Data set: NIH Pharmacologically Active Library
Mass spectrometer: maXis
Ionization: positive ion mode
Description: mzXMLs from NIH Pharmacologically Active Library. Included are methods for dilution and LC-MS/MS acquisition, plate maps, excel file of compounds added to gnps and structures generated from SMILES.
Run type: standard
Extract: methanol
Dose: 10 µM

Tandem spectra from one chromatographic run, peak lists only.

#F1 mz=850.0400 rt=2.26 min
120.9926[0.494];236.0633[0.055];504.9305[0.494];523.9534[0.439];543.9731[0.286];567.1567[0.077];567.8252[0.439];584.0078[0.341];591.1772[0.450];602.1063[0.275];675.9730[0.374];676.8219[0.176];678.0031[0.132];681.5474[0.088];715.7355[0.187];719.0247[0.220];807.9992[1.000];808.9822[0.626];812.8277[0.242];834.1317[0.330]

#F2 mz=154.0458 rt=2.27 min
91.0119[0.262];97.9603[0.466];113.9691[0.447];116.9310[0.427];119.0090[0.262];132.9639[0.194];134.9381[0.592];135.0398[0.146];136.0390[1.000]

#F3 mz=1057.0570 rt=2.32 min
96.0801[0.110];124.9410[0.074];136.0734[0.346];137.0712[0.136];154.0809[0.139];345.3122[0.117];631.6714[0.097];634.7366[0.126];694.0124[0.120];763.1031[0.074];764.1426[0.084];769.7042[0.091];791.3403[0.110];801.4788[0.110];814.6276[0.078];823.1312[0.139];874.6620[0.078];884.5851[0.126];886.0005[0.087];929.0126[0.055];937.3546[0.058];941.8694[0.084];943.9827[1.000];944.1676[0.078];945.0017[0.184];946.0047[0.107];946.0767[0.120];946.6216[0.065];946.9830[0.065];951.6376[0.087];973.9570[0.071];986.6449[0.097];1033.9443[0.058];1040.9514[0.100];1055.2047[0.126]

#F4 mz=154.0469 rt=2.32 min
109.0428[0.394];119.0109[0.939];123.8821[0.576];133.9802[0.667];134.9380[0.727];136.0401[1.000]

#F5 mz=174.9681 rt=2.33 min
90.0970[0.279];120.9554[0.341];131.9971[0.349];138.9535[0.287];156.9675[0.302];157.0349[0.093];158.9714[0.302];174.9706[1.000]

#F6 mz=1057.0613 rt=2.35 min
103.9593[0.142];113.0424[0.112];136.0728[0.758];335.9633[0.138];366.0455[0.142];458.8694[0.085];502.7726[0.123];513.9647[0.142];555.0308[0.138];720.6481[0.138];744.7678[0.108];756.7055[0.073];764.6543[0.135];825.3026[0.150];846.6119[0.085];871.6506[0.092];881.9527[0.108];912.4884[0.158];913.2521[0.123];940.6358[0.054];943.9932[1.000];944.1308[0.058];944.9958[0.377];945.9944[0.158];946.9951[0.058];949.2820[0.088];971.2381[0.100]

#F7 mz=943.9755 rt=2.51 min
48.9464[0.625];158.9614[1.000];175.9447[0.518];278.1622[0.893];303.0684[0.875];388.3595[0.822];442.9784[0.482];443.5273[0.089];480.7755[0.429];509.4804[0.875];533.7762[0.643];545.8271[0.661];592.7706[0.732];607.0199[0.304];626.7338[0.643];642.3514[0.179];643.7242[0.304];678.2002[0.625];703.6834[0.500];839.1924[0.607]

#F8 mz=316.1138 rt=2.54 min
126.0113[0.381];128.9485[0.483];135.0029[0.365];135.0769[0.390];136.8547[0.042];141.0331[0.407];141.0685[0.449];154.0115[0.331];155.0213[0.407];156.0166[0.441];163.1164[0.407];171.9208[0.449];190.0208[0.432];196.0742[0.415];196.2219[0.288];197.0848[0.398];198.0468[0.356];226.9545[0.305];237.1014[0.347];239.8646[0.246];245.0620[0.373];251.1313[0.280];257.0547[0.365];260.0605[1.000];263.0697[0.280];270.0791[0.280];274.0054[0.347];300.0857[0.381];316.1167[0.136]

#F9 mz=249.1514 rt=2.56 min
107.9895[0.083];125.8906[0.127];136.0737[1.000];137.0735[0.088];159.0367[0.234];160.0297[0.171];170.9980[0.171];174.9824[0.200];185.1114[0.176];232.0501[0.249]

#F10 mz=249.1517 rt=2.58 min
101.9518[0.171];122.0940[0.117];125.0566[0.114];128.9437[0.107];135.9711[0.151];136.0740[1.000];159.0415[0.070];174.0383[0.124];182.9323[0.151];192.0317[0.128];195.1051[0.154];195.9401[0.064];197.9232[0.131];200.9448[0.138];203.0693[0.054];227.9928[0.107];230.0651[0.111]

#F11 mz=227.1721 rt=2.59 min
82.9555[0.250];93.9363[0.191];101.9277[0.132];114.0911[1.000];115.0936[0.255];116.0940[0.223];116.9072[0.191];133.9801[0.164];166.9360[0.159];184.1160[0.195];196.9192[0.195];198.9606[0.205];202.0750[0.146]

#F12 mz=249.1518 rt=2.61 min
64.0165[0.170];64.9852[0.145];79.8792[0.183];120.9575[0.140];126.1497[0.157];136.0431[0.196];136.0723[1.000];136.9220[0.187];137.0758[0.157];139.0590[0.260];159.0316[0.081];177.0949[0.132]

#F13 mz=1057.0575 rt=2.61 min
58.9652[0.178];136.0723[0.697];136.1290[0.076];154.0759[0.227];389.2776[0.168];391.2240[0.054];449.9130[0.222];550.1973[0.195];577.7905[0.211];641.7560[0.243];655.9722[0.119];716.6835[0.243];723.7343[0.097];759.9501[0.124];770.6595[0.173];806.9480[0.097];808.8715[0.065];811.1827[0.135];857.6976[0.130];868.5798[0.135];877.9907[0.276];893.1774[0.135];944.0030[1.000];944.8157[0.076];944.9758[0.238];945.0604[0.135];945.9111[0.141];945.9822[0.173];947.0133[0.195]

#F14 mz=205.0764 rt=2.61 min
51.9602[0.186];91.0532[0.339];103.0544[0.294];105.0703[0.169];117.0816[0.158];118.0658[0.260];120.9517[0.294];128.0593[0.305];129.0665[0.232];130.0673[0.192];147.0982[0.169];148.0170[0.175];151.0324[0.192];152.9907[0.181];170.0493[0.288];178.0667[1.000];205.0738[0.192]

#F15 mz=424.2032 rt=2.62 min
101.0595[0.475];124.9899[0.407];151.0960[0.280];151.9609[0.068];152.0272[0.398];170.0519[0.398];187.0036[0.288];188.0584[0.466];198.0499[0.424];199.9023[0.110];216.0540[1.000];234.0650[0.381];295.1922[0.458];301.1448[0.246];311.1232[0.212];311.1779[0.356];311.9633[0.093];312.1372[0.356];314.2083[0.280];314.9178[0.458];331.2120[0.161];337.1792[0.339];347.9691[0.331];379.8245[0.339]

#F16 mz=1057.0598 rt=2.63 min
136.0732[1.000];137.0780[0.200];137.0944[0.119];150.1653[0.076];154.0807[0.176];158.9612[0.176];468.1376[0.243];510.7520[0.162];537.0271[0.162];676.5884[0.190];742.1243[0.157];760.8278[0.138];784.6740[0.152];802.7352[0.152];849.8343[0.214];857.5106[0.129];871.5442[0.152];885.6857[0.171];894.5337[0.310];925.5510[0.129];943.8478[0.157];943.9924[0.824];944.0933[0.138];944.3074[0.086];944.9536[0.233];944.9738[0.305];944.9969[0.143];945.4515[0.124];946.0024[0.129];946.7800[0.062];948.3792[0.076];950.0164[0.090];956.6967[0.081];958.3534[0.114];1013.8942[0.109];1036.5115[0.129]

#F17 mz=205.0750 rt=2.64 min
47.0694[0.483];91.0512[0.390];103.0536[0.365];105.0662[0.339];117.0708[0.322];123.0264[0.347];128.0518[0.441];129.0748[0.280];129.0997[0.305];130.0672[0.390];130.9859[0.161];131.0656[0.305];138.9651[0.288];143.0753[0.415];144.0770[0.313];145.0749[0.390];146.0980[0.153];155.9592[0.042];157.0872[0.254];178.0682[1.000];178.0713[0.636];181.0795[0.305];205.0760[0.687]

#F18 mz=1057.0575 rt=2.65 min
111.0597[0.238];132.9041[0.141];136.0729[0.590];137.0758[0.176];154.0857[0.211];184.1160[0.194];340.8475[0.145];480.8232[0.132];525.3573[0.247];546.0081[0.172];586.8295[0.194];600.7490[0.084];623.7721[0.154];625.7820[0.229];633.7588[0.247];644.2542[0.110];653.7411[0.203];707.0184[0.123];708.6759[0.145];723.6644[0.203];764.6264[0.145];789.9742[0.154];790.0189[0.123];810.9557[0.110];864.9231[0.220];883.9809[0.093];933.0446[0.150];943.9948[1.000];944.9857[0.269];945.0601[0.110];945.1764[0.088];945.4028[0.128];946.0394[0.123];946.7986[0.137];977.0149[0.110];998.0116[0.145]

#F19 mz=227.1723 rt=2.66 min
95.0100[0.108];97.0600[0.194];100.9914[0.140];105.0335[0.243];114.0920[1.000];115.0937[0.221];115.9279[0.081];117.8820[0.234];120.0747[0.153];120.9509[0.356];160.9070[0.167];174.1328[0.230];175.0244[0.162];192.9952[0.185]

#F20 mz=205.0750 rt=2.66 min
83.8809[0.328];115.0511[0.344];117.0591[0.616];118.0636[0.312];123.0224[0.344];125.0211[0.376];128.0550[0.384];129.0229[0.080];129.0523[0.248];129.0707[0.392];130.0616[0.392];132.0790[0.384];144.0794[0.336];145.0774[0.336];149.0479[0.208];150.0412[0.344];162.9738[0.392];164.9285[0.264];178.0674[1.000];179.0657[0.272];179.9377[0.136];180.0605[0.360];189.0587[0.232]

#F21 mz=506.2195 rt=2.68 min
49.0648[0.326];56.9500[0.210];127.9176[0.268];129.9108[0.130];144.9721[0.348];159.9669[0.297];174.1218[0.304];174.2014[0.080];175.1303[0.333];192.1396[0.290];202.0583[0.072];205.7959[0.304];226.0828[0.304];227.0954[0.326];233.0670[0.341];239.0915[0.319];268.0997[0.333];269.0955[0.312];313.0631[0.297];315.1010[1.000];316.1097[0.377];322.8763[0.348];373.2939[0.290];417.9644[0.261];482.5057[0.377];489.4514[0.101]

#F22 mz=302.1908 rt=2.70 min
97.0660[0.247];102.0927[1.000];102.1219[0.267];123.1191[0.313];142.0869[0.300];162.1417[0.320];169.8964[0.407];170.9514[0.293];188.9441[0.313];274.9849[0.280]

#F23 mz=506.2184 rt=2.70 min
92.0631[0.222];174.1281[0.460];183.9030[0.153];194.8915[0.199];202.7748[0.057];211.0833[0.278];218.8925[0.227];222.8919[0.210];226.0948[0.210];239.0701[0.205];253.0053[0.261];254.1019[0.210];268.1039[0.080];269.1044[0.312];270.0956[0.119];283.0670[0.205];284.0725[0.239];284.9051[0.250];298.0903[0.250];299.0695[0.199];299.0931[0.159];302.8228[0.068];306.8643[0.182];315.0971[1.000];316.1027[0.170];319.0537[0.227];328.3102[0.375];331.0857[0.153];351.7147[0.267];359.9105[0.295];376.8248[0.159];393.1441[0.273];413.8607[0.216]

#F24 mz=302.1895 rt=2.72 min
95.0819[0.372];99.0448[0.407];102.0888[0.416];123.1162[1.000];128.1075[0.885];160.9577[0.044];214.9146[0.407];270.0627[0.044]

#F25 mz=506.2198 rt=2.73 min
91.0555[0.297];135.0005[0.189];174.1275[1.000];174.9324[0.057];175.1296[0.208];179.0765[0.179];180.0821[0.198];251.0618[0.203];254.0732[0.387];267.0878[0.146];269.0915[0.132];276.9984[0.104];283.0740[0.175];284.0690[0.094];286.0618[0.274];288.9743[0.292];295.0044[0.160];295.1958[0.132];298.0822[0.175];313.0735[0.189];313.8699[0.123];315.0976[0.519];315.9857[0.042];316.0983[0.175];391.1337[0.175];394.7517[0.127];396.0261[0.052];398.2314[0.042];398.8871[0.165];408.7944[0.179];428.8128[0.170];428.8664[0.236];444.8698[0.094]

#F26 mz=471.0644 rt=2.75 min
83.9593[0.456];127.0366[0.312];127.1106[0.304];147.0017[0.368];153.0917[0.352];173.0339[0.336];176.0450[0.304];200.0628[0.280];203.0630[0.800];204.0658[0.672];222.9125[0.280];246.8004[0.344];256.1235[0.296];259.1265[0.176];260.3197[0.352];264.9775[0.280];267.0100[0.304];285.0126[1.000];285.1332[0.160];286.0056[0.328];286.0987[0.288];287.0016[0.376];287.0286[0.320];294.9924[0.432];295.0053[0.232];295.0160[0.296];296.0112[0.288];296.9997[0.256];297.0183[0.440];301.9536[0.472];303.9074[0.200];323.2265[0.264];359.1779[0.240];361.2896[0.256];381.2495[0.080];469.0600[0.288]

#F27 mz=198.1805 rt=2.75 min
106.9907[0.414];136.0547[0.625];138.9501[0.461];138.9675[0.519];142.0440[0.414];156.9619[1.000];174.9744[0.481];174.9955[0.461]

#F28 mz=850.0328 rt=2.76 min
107.9688[0.330];185.0274[0.309];262.9080[0.287];319.9250[0.372];327.8915[0.575];328.3819[0.521];329.3058[0.053];333.9307[0.394];380.8610[0.468];385.7554[0.436];516.7571[0.415];543.9639[0.255];546.9063[0.330];559.7722[0.340];592.0244[0.309];602.7853[0.234];626.1508[0.426];637.7036[0.319];651.0571[0.053];675.9833[0.255];677.9668[0.149];686.7378[0.458];752.4245[0.436];761.6522[0.170];807.0556[0.340];807.9266[0.415];807.9887[1.000];808.9670[0.213];809.0358[0.085];813.2590[0.170]

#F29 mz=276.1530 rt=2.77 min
91.0536[0.189];98.1080[0.243];109.0241[0.219];109.0885[0.180];121.8699[0.214];124.1128[0.262];125.1168[0.165];142.1228[1.000];144.1296[0.165];157.0624[0.131];166.9747[0.146];167.8477[0.238];169.9896[0.155];177.9011[0.175];194.9135[0.155];197.9317[0.175];198.9299[0.155];207.8768[0.204];208.9255[0.243];209.9538[0.243];216.9266[0.078];220.7957[0.146];232.0712[0.155];234.9485[0.180];236.9449[0.252];276.1568[0.874]

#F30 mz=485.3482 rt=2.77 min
102.0926[0.674];103.0946[0.389];174.0673[0.053];184.1702[1.000];302.2131[0.274];312.1654[0.474];323.8244[0.347];324.2292[0.463];328.8040[0.421];330.1443[0.295];369.2704[0.295];374.8641[0.389];385.2655[0.326];405.1242[0.284];428.8538[0.453];451.1636[0.379];485.3457[0.916]
